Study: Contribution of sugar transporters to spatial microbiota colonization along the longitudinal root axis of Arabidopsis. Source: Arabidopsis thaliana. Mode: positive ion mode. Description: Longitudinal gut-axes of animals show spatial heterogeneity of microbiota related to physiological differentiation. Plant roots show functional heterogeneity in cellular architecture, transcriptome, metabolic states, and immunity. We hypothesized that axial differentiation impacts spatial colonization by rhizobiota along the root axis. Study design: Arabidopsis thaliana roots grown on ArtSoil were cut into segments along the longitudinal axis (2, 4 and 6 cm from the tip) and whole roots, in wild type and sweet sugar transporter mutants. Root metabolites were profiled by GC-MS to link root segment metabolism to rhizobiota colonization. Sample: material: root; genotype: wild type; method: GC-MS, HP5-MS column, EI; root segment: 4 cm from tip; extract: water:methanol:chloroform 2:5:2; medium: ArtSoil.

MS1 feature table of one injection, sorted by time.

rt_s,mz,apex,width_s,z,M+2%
878,100.060,8.8e3,2,-,-
878,163.075,8.2e3,2,-,-
878,292.139,7.7e3,2,-,-
878,232.122,7.6e3,2,-,-
878,150.059,7.2e3,2,-,-
878,262.138,6.8e3,2,-,-
878,300.156,6.6e3,2,1,46
878,269.135,6.0e3,2,-,-
878,114.042,5.5e3,2,-,-
878,207.041,5.5e3,3,1,-
878,365.195,5.4e3,2,-,-
878,72.041,5.4e3,2,-,-
878,278.156,4.8e3,2,-,-
878,275.141,4.3e3,2,-,-
878,293.141,4.3e3,1,-,-
878,466.241,3.7e3,2,1,-
878,210.103,3.7e3,2,-,-
878,175.064,3.7e3,2,-,-
878,215.096,3.6e3,3,-,-
878,186.099,3.4e3,2,-,-
878,148.179,3.4e3,2,-,-
878,268.127,3.3e3,2,-,-
878,358.180,3.0e3,2,-,-
878,270.139,3.0e3,2,-,-
878,133.058,2.6e4,1,-,-
878,277.157,1.5e4,2,-,-
878,83.052,1.2e4,2,-,-
878,216.098,1.1e4,2,-,-
878,244.127,6.9e3,2,-,-
878,343.159,6.1e3,2,-,-
878,376.190,5.8e3,2,1,15
878,101.046,5.2e3,2,-,-
878,203.102,4.5e3,2,-,-
878,151.048,4.5e3,2,-,-
878,246.117,4.5e3,2,-,-
878,344.163,4.5e3,2,-,-
878,234.116,4.4e3,2,-,-
878,172.101,4.3e3,2,-,-
878,464.231,4.2e3,2,1,-
878,323.167,4.2e3,2,-,-
878,466.245,4.0e3,2,1,-
878,91.056,3.7e3,2,1,-
878,245.121,3.7e3,2,-,-
878,127.029,3.5e3,4,-,-
878,127.058,3.4e3,1,-,-
878,422.254,3.2e3,2,1,21
878,142.070,3.1e3,2,-,-
878,145.065,3.0e3,2,-,-
880,217.110,1.9e4,1,-,-
880,227.107,4.6e3,1,-,-
880,191.098,2.7e4,2,1,9
880,206.110,5.3e3,1,-,-
881,156.125,1.3e4,2,-,-
881,174.118,1.1e4,2,-,-
881,244.098,5.0e3,2,-,-
881,131.089,4.6e3,2,-,-
881,317.236,4.1e3,2,1,-
881,230.124,3.5e3,2,-,-
881,218.110,3.6e3,1,-,-
882,273.123,8.4e3,2,1,13
882,206.114,6.4e3,2,-,-
882,207.111,3.0e3,3,-,-
882,303.130,1.9e4,2,1,-
882,406.191,4.4e3,2,1,20
882,130.070,3.2e3,4,-,-
882,100.059,3.1e3,2,-,-
882,133.065,7.7e3,1,-,-
882,172.103,7.0e3,1,-,-
882,271.106,4.3e3,2,-,-
882,289.148,3.7e3,2,-,-
883,218.117,1.4e4,2,-,-
883,189.085,8.4e3,1,-,-
883,219.113,5.3e3,1,-,-
883,333.181,3.0e3,1,-,-
883,241.085,3.0e3,2,-,-
883,110.025,1.9e4,1,1,-
883,361.180,7.6e3,2,-,-
883,78.027,6.0e3,73,-,-
883,129.074,5.6e3,2,-,-
883,450.226,5.4e3,2,1,23
883,169.073,4.0e3,1,-,-
883,127.030,3.5e3,8,-,-
883,331.164,3.4e3,2,-,-
883,467.229,3.2e3,1,1,-
883,232.105,3.1e3,2,-,-
883,331.168,3.2e3,3,-,-
884,389.163,3.2e3,2,1,-
884,242.079,3.6e3,2,-,-
885,299.251,1.9e4,2,1,7
885,129.043,1.4e4,2,-,-
885,145.072,3.0e3,2,-,-
886,294.128,3.4e3,2,-,-
886,324.168,6.3e3,2,1,11
886,235.123,3.3e3,2,1,-
887,189.084,7.2e3,3,-,-
887,133.055,6.3e3,2,-,-
887,191.097,4.4e3,3,-,-
887,305.152,4.2e3,2,-,-
887,161.089,4.0e3,2,-,-
887,233.131,3.4e3,2,-,-
887,291.136,3.1e3,3,-,-
887,157.073,2.2e4,2,1,-
887,129.076,1.8e4,2,-,-
887,160.084,1.7e4,2,-,-
887,103.060,1.2e4,2,1,-
887,89.044,8.2e3,3,-,-
887,229.116,8.1e3,2,-,-
887,201.112,4.0e3,2,-,-
887,105.074,3.0e3,2,-,-
887,130.075,3.8e3,2,-,-
887,202.110,4.0e3,3,-,-
888,202.112,5.2e3,2,-,-
889,218.111,1.9e4,2,1,10
893,244.097,9.9e3,2,1,9
893,207.041,3.1e3,6,-,-
893,205.114,1.2e4,2,-,-
893,117.041,7.7e3,3,1,-
893,204.107,5.8e3,3,-,-
893,319.169,1.9e4,2,1,14
893,217.111,1.6e4,1,1,13
893,157.074,4.2e3,2,1,-
897,374.143,2.8e4,2,1,-
898,359.131,8.6e3,2,-,-
898,304.144,7.9e3,2,-,-
898,449.184,5.4e3,2,-,-
898,303.138,5.2e3,2,-,-
898,127.030,3.2e3,40,-,-
898,258.116,4.7e3,2,-,-
898,232.118,4.5e3,1,-,-
899,89.044,8.9e3,3,-,-
899,117.040,2.8e4,2,1,-
899,205.111,2.5e4,2,-,-
899,133.052,2.3e4,2,-,-
899,345.150,1.7e4,2,1,22
899,215.099,1.1e4,2,-,-
899,130.074,8.2e3,2,-,-
899,259.122,7.4e3,1,-,-
899,307.153,5.5e3,2,-,-
899,225.061,4.9e3,2,1,35
899,183.054,4.3e3,1,-,-
899,72.042,3.6e3,2,-,-
899,216.102,3.3e3,2,-,-
899,175.067,3.2e3,2,-,-
899,129.041,2.8e4,1,-,-
899,189.084,2.3e4,2,-,-
899,219.117,2.3e4,1,1,-
899,131.042,2.2e4,2,1,-
899,92.995,1.9e4,1,1,35
899,169.073,1.8e4,1,-,-
899,133.018,1.8e4,2,-,-
899,203.099,1.7e4,2,-,-
899,305.152,1.7e4,2,-,-
899,361.179,1.6e4,1,1,16
899,69.035,1.5e4,2,-,-
899,143.059,1.3e4,2,1,-
899,257.111,1.2e4,2,-,-
899,271.127,1.2e4,2,1,19
899,381.129,1.2e4,1,1,44
899,157.073,1.2e4,2,1,52
899,306.157,1.0e4,2,-,-
899,317.153,9.0e3,2,-,-
899,163.069,8.9e3,2,1,-
899,206.108,8.0e3,2,-,-
899,167.018,7.9e3,2,-,-
899,113.045,7.8e3,2,1,-
899,360.170,7.4e3,1,-,-
899,150.054,7.2e3,1,-,-
899,155.061,6.9e3,1,-,-
899,229.115,6.8e3,2,-,-
899,190.088,6.8e3,2,-,-
899,245.117,6.4e3,2,-,-
899,242.124,6.2e3,1,-,-
899,101.043,6.1e3,2,-,-
899,450.223,6.1e3,1,-,-
899,307.148,5.8e3,2,1,-
899,81.037,5.7e3,2,-,-
899,135.010,5.5e3,2,-,-
899,471.181,5.3e3,1,1,62
899,151.043,5.2e3,1,-,-
899,231.110,5.2e3,2,-,-
899,183.056,4.8e3,1,-,-
899,170.078,4.5e3,1,-,-
899,177.080,4.4e3,1,-,-
899,134.046,4.2e3,1,-,-
899,486.205,4.1e3,1,1,49
899,109.033,4.1e3,1,-,-
899,318.157,3.6e3,2,-,-
899,171.083,3.5e3,1,-,-
899,255.095,3.4e3,2,-,-
899,169.018,3.4e3,1,-,-
899,175.064,3.3e3,1,-,-
899,101.010,3.1e3,2,-,-
899,111.032,3.0e3,2,-,-
899,233.113,4.7e3,2,-,-
899,230.121,3.9e3,1,-,-
899,379.174,3.8e3,2,-,-
899,177.078,3.5e3,2,-,-
899,209.035,3.3e3,3,-,-
899,127.056,3.2e3,2,-,-
900,460.970,1.0e4,2,1,32
900,267.012,7.4e3,2,-,-
900,401.004,6.4e3,2,1,26
900,475.021,5.5e3,2,1,36
900,295.113,5.0e3,2,-,-
900,415.052,1.9e4,2,1,29
900,207.041,1.8e4,2,-,-
900,326.981,9.0e3,2,-,-
900,325.000,6.0e3,2,1,-
900,399.021,5.7e3,2,1,-
900,208.041,3.8e3,2,-,-
900,327.979,3.3e3,2,-,-
900,156.089,3.0e3,1,-,-
900,458.989,4.0e3,2,1,-
900,533.011,3.5e3,2,-,-
903,217.111,1.4e4,1,-,-
903,218.115,3.9e3,2,-,-
903,117.042,6.8e3,3,1,-
904,129.042,5.3e3,3,-,-
904,129.072,3.2e3,5,-,-
904,131.077,6.3e3,2,-,-
904,116.056,5.9e3,2,-,-
904,226.133,4.0e3,2,1,-
904,316.187,3.4e3,2,-,-
904,319.168,3.0e3,2,1,-
907,331.167,3.0e3,5,-,-
909,227.107,7.9e3,2,1,-
909,353.128,4.4e3,2,1,-
912,333.150,5.4e3,3,1,19
912,292.144,5.4e3,2,-,-
912,319.166,4.2e3,4,1,-
912,292.141,5.0e3,3,-,-
913,157.073,3.4e3,3,1,27
913,189.082,2.0e4,2,1,-
913,305.151,6.9e3,2,1,19
913,435.201,5.5e3,2,1,25
913,133.019,5.4e3,2,-,-
913,345.149,4.2e3,2,-,-
913,231.099,4.0e3,2,-,-
913,243.128,3.9e3,2,-,-
913,169.073,3.8e3,2,-,-
913,221.092,3.4e3,6,-,-
913,207.097,3.2e3,2,-,-
913,129.075,9.6e3,2,-,-
913,117.041,8.0e3,2,-,-
913,133.052,6.0e3,2,-,-
913,129.041,5.3e3,3,-,-
913,143.057,4.3e3,2,-,-
913,203.098,4.1e3,2,-,-
913,291.136,3.8e3,2,-,-
913,361.179,3.5e3,2,1,-
913,317.153,3.3e3,2,-,-
916,157.108,4.2e3,2,-,-
916,291.141,8.9e3,2,-,-
916,201.089,4.8e3,2,-,-
916,117.075,4.6e3,2,-,-
917,217.108,1.2e4,4,-,-
917,361.180,3.8e3,4,1,26
919,348.223,3.2e3,2,1,-
919,237.138,7.6e3,2,1,9
919,333.199,4.1e3,2,1,-
920,84.059,6.1e3,2,-,-
920,81.072,5.9e3,2,-,-
920,185.105,3.9e3,2,-,-
920,118.042,3.7e3,2,-,-
920,97.067,3.4e3,2,-,-
920,69.071,3.4e3,3,-,-
920,129.042,1.8e4,2,-,-
920,311.250,1.1e4,2,1,9
920,67.056,6.4e3,2,-,-
920,95.088,4.5e3,2,-,-
920,96.060,4.5e3,2,-,-
920,145.074,3.7e3,2,-,-
920,96.093,3.6e3,2,-,-
920,199.122,3.3e3,2,-,-
920,82.078,3.2e3,2,-,-
920,98.075,3.8e3,2,-,-
921,447.165,6.4e3,2,1,20
922,327.123,4.5e3,1,1,-
923,174.118,6.6e3,2,1,-
923,204.106,1.2e4,4,-,-
924,101.044,3.3e3,4,-,-
924,116.067,3.2e3,2,-,-
924,117.074,8.8e3,2,-,-
925,286.265,3.2e3,2,1,-
925,133.039,7.5e3,3,-,-
925,189.083,2.0e4,2,1,-
925,433.186,1.8e4,2,1,-
925,359.164,1.5e4,2,1,21
925,277.156,1.2e4,2,-,-
925,435.198,1.1e4,2,1,24
925,191.097,9.4e3,3,1,11
925,133.051,7.8e3,2,-,-
925,229.115,7.7e3,2,-,-
925,133.019,6.3e3,2,-,-
925,345.149,6.2e3,2,1,21
925,291.136,5.5e3,2,-,-
925,278.154,3.7e3,2,-,-
925,169.074,3.3e3,2,-,-
925,406.195,3.3e3,2,-,-
925,220.105,3.1e3,2,-,-
926,157.073,1.6e4,2,1,8
926,129.076,1.6e4,2,-,-
926,117.041,1.4e4,2,-,-
926,103.060,1.2e4,2,1,-
926,331.169,1.2e4,2,1,-
926,143.057,8.5e3,2,-,-
926,89.044,4.6e3,3,-,-
926,245.111,4.0e3,2,-,-
926,295.140,3.5e3,2,-,-
926,379.174,3.0e3,2,1,-
926,405.190,3.0e3,2,-,-
927,297.143,1.8e4,1,1,10
928,355.082,4.6e3,2,1,25
928,295.113,1.8e4,2,1,-
928,207.040,1.5e4,2,1,19
928,281.061,1.4e4,2,1,19
928,369.135,8.5e3,2,1,24
928,341.030,3.5e3,2,1,28
928,140.036,7.7e3,2,1,-
928,322.140,3.0e3,2,1,-
929,246.121,3.3e3,2,-,-
929,284.249,3.2e3,2,-,-
930,127.029,3.2e3,7,-,-
930,255.184,6.4e3,2,1,-
930,216.095,3.7e3,3,-,-
931,61.013,3.0e4,2,-,-
931,98.076,2.9e4,2,-,-
931,116.033,2.5e4,2,-,-
931,269.202,2.5e4,2,1,-
931,243.184,2.5e4,1,1,-
931,171.089,2.5e4,2,-,-
931,83.088,2.4e4,2,-,-
931,77.026,2.3e4,2,-,-
931,187.120,2.2e4,2,-,-
931,229.169,2.1e4,2,-,-
931,269.272,2.1e4,2,1,-
931,72.041,2.0e4,2,-,-
931,257.201,2.0e4,2,1,10
931,111.085,1.8e4,2,-,-
931,159.089,1.8e4,2,1,8
931,271.216,1.5e4,2,1,-
931,227.154,1.5e4,2,1,-
931,97.103,1.4e4,2,-,-
931,97.068,1.3e4,2,-,-
931,85.050,1.3e4,2,-,-
931,215.153,1.2e4,2,-,-
931,69.034,1.2e4,2,-,-
931,84.060,1.2e4,2,-,-
931,109.104,1.2e4,2,1,-
931,99.068,1.2e4,2,-,-
931,213.137,1.1e4,2,1,-
931,93.073,1.1e4,2,-,-
931,173.104,1.1e4,2,-,-
931,299.250,1.0e4,2,-,-
931,241.170,1.0e4,2,-,-
931,195.181,9.0e3,2,-,-
931,105.040,9.0e3,1,-,-
931,199.122,8.7e3,2,1,-
931,283.218,8.7e3,2,-,-
931,83.052,8.1e3,2,-,-
931,188.126,6.8e3,2,-,-
931,121.105,6.7e3,2,1,-
931,172.099,6.4e3,2,-,-
931,107.089,6.0e3,2,-,-
931,230.171,5.9e3,2,-,-
931,312.258,5.5e3,2,-,-
931,135.121,5.3e3,2,-,-
931,134.066,4.8e3,1,-,-
931,86.056,4.7e3,2,-,-
931,68.062,4.5e3,2,-,-
931,84.087,4.4e3,2,-,-
931,154.140,4.3e3,2,-,-
931,123.121,4.3e3,2,-,-
931,327.283,4.2e3,2,-,-
931,115.023,4.2e3,2,-,-
931,135.058,4.1e3,2,-,-
931,216.156,3.9e3,2,-,-
931,125.100,3.8e3,2,-,-
931,127.098,3.6e3,2,-,-
931,174.112,3.5e3,1,-,-
931,85.101,3.5e3,2,-,-
931,149.135,3.5e3,2,-,-
931,126.107,3.5e3,1,-,-
931,99.029,3.2e3,2,-,-
931,182.171,3.2e3,2,-,-
931,60.003,3.0e3,2,-,-
931,89.044,1.1e4,2,1,-
931,157.074,1.1e4,2,1,-
931,112.091,8.9e3,2,-,-
931,71.088,6.5e3,2,-,-
931,91.057,5.9e3,2,-,-
931,101.009,4.9e3,2,-,-
931,153.132,4.1e3,2,-,-
931,139.116,3.8e3,2,-,-
931,204.107,2.1e4,2,-,-
931,271.128,1.7e4,2,1,12
931,243.131,1.6e4,2,1,-
931,191.097,1.0e4,2,1,-
931,189.085,8.1e3,2,-,-
931,332.174,5.5e3,2,-,-
